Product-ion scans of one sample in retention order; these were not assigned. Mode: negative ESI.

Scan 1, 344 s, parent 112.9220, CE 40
[102.987] 14, [110.113] 5, [112.922] 100

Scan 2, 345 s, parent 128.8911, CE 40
[59.010] 1, [102.988] 2, [128.891] 100

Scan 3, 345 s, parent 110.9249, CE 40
[110.898] 8, [110.925] 100, [111.019] 37

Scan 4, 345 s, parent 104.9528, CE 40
[76.964] 50, [89.350] 31, [92.959] 100

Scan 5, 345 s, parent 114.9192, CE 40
[80.102] 13, [99.925] 100, [102.987] 34, [114.919] 49

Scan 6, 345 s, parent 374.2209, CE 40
[50.941] 20, [184.890] 23, [303.059] 26, [374.221] 100

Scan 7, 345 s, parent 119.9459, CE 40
[61.987] 100, [76.964] 12, [88.579] 7, [92.959] 67

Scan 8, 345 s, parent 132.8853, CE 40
[92.024] 6, [107.034] 2, [115.919] 3, [132.886] 100

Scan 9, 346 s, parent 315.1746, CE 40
[78.934] 19, [132.885] 32, [216.782] 24, [303.115] 27, [315.176] 100

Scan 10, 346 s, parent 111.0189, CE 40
[68.994] 34, [79.018] 13, [111.018] 100

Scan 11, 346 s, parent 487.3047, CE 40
[195.599] 5, [487.303] 100

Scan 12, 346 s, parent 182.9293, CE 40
[61.987] 100, [182.929] 54

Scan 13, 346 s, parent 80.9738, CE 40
[53.428] 100, [58.253] 99, [75.218] 95

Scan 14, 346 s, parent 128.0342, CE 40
[52.303] 12, [61.987] 12, [80.413] 12, [128.035] 100

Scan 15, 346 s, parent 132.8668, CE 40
[80.069] 4, [92.024] 9, [132.866] 100

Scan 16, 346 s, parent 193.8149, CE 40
[61.987] 7, [148.968] 1, [158.846] 10, [160.841] 100, [164.962] 3, [166.961] 1, [193.815] 4

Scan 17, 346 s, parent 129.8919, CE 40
[51.915] 6, [61.987] 7, [102.987] 25, [129.892] 100

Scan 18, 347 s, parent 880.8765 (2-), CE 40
[145.098] 12, [155.045] 74, [179.118] 11, [214.155] 11, [303.110] 14, [398.274] 17, [636.409] 12, [727.332] 30, [727.824] 17, [736.326] 31, [736.822] 15, [775.844] 13, [776.327] 20, [784.852] 56, [785.339] 61, [785.838] 25, [786.328] 15, [853.862] 10, [862.880] 50, [863.372] 48, [863.869] 26, [864.377] 12, [871.475] 13, [871.869] 100, [872.369] 92, [872.867] 60, [873.369] 18, [882.378] 24

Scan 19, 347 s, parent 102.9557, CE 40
[92.959] 100, [95.049] 34

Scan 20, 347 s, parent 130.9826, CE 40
[85.065] 29, [102.988] 100

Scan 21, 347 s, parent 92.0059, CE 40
[55.758] 100

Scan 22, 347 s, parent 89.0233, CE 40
[71.013] 3, [73.883] 1, [87.008] 2, [89.023] 100

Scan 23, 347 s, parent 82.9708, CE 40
[50.284] 99, [56.669] 100, [67.405] 82, [73.919] 85

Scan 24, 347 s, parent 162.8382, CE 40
[162.838] 100, [162.889] 1, [162.903] 1

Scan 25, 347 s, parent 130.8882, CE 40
[102.988] 2, [130.888] 100

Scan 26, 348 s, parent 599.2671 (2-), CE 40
[96.008] 98, [113.034] 22, [114.019] 66, [123.055] 11, [131.045] 22, [149.035] 14, [155.045] 100, [173.056] 14, [179.118] 20, [196.146] 10, [211.036] 25, [214.155] 14, [252.063] 10, [309.226] 10, [398.278] 13, [445.716] 15, [469.312] 10, [475.235] 24, [494.228] 29, [494.728] 13, [572.248] 25, [572.758] 13, [581.258] 56, [581.755] 35, [590.262] 15, [590.762] 11, [662.388] 20, [874.438] 10

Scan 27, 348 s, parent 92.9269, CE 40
[92.927] 100

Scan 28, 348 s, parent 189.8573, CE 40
[61.987] 16, [102.948] 8, [127.869] 3, [143.864] 100, [143.888] 2, [144.864] 3, [145.862] 14, [146.937] 3, [154.913] 3, [161.875] 15, [175.153] 1, [178.917] 2, [189.858] 13

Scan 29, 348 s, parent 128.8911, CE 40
[61.987] 1, [80.066] 1, [102.988] 1, [128.891] 100

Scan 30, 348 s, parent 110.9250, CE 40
[86.030] 5, [110.925] 100

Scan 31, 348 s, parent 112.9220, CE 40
[68.994] 14, [83.712] 6, [102.988] 9, [112.922] 100

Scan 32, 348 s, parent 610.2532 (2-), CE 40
[86.906] 27, [96.008] 66, [108.646] 23, [113.035] 24, [114.018] 58, [155.046] 95, [172.560] 25, [285.766] 29, [592.237] 48, [601.257] 92, [601.758] 67, [610.254] 100

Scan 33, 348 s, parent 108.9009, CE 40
[51.558] 40, [80.378] 52, [89.670] 44, [108.901] 100

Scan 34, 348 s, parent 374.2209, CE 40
[80.892] 29, [151.929] 34, [185.986] 31, [256.789] 34, [303.111] 67, [324.319] 29, [374.219] 100

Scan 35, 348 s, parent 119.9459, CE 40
[61.987] 100, [76.964] 8, [92.959] 35, [93.960] 5

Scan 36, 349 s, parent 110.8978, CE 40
[68.995] 100, [78.904] 61, [110.898] 83

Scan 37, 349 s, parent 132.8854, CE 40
[92.025] 4, [115.919] 3, [132.886] 100

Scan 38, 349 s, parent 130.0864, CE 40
[58.930] 8, [80.071] 8, [102.988] 36, [130.087] 100

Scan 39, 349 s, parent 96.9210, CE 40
[78.958] 100, [79.956] 5, [96.922] 15

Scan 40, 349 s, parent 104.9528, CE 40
[52.471] 28, [75.158] 27, [85.778] 27, [92.958] 100

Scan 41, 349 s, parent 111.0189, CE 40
[68.994] 22, [111.019] 100

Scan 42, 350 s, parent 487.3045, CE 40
[55.649] 8, [65.224] 9, [147.178] 11, [156.212] 8, [487.305] 100

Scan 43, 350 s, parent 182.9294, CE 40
[61.987] 100, [182.929] 54

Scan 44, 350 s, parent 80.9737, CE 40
[80.916] 100

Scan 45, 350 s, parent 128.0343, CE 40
[57.902] 10, [61.313] 10, [67.723] 11, [128.034] 100

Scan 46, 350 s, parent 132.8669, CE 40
[74.088] 3, [78.107] 3, [92.024] 6, [115.920] 5, [132.866] 100

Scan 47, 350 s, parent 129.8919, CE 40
[61.987] 6, [85.065] 4, [102.987] 14, [129.892] 100

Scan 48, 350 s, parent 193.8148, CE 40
[61.987] 6, [158.846] 10, [160.841] 100, [164.963] 3, [165.964] 1, [193.816] 4

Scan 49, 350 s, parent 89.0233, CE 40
[71.013] 2, [76.496] 1, [87.008] 2, [89.023] 100

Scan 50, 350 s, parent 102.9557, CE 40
[68.827] 54, [92.959] 100

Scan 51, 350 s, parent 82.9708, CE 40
[56.070] 100, [56.927] 80, [65.960] 88, [69.029] 100, [73.052] 83, [76.921] 81, [79.936] 85

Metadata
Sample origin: Homo sapiens
Acquired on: Thermo Q Exactive HF-X Orbitrap
Sample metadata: material: gastric cancer cells; strain: SNU-668 Erastin-resistant; genotype: non-targeting control shRNA; method: negative ion mode; chromatography: Reversed phase; ACQUITY UPLC HSS T3 (100 x 2.1 mm, 1.8 µm)
Project: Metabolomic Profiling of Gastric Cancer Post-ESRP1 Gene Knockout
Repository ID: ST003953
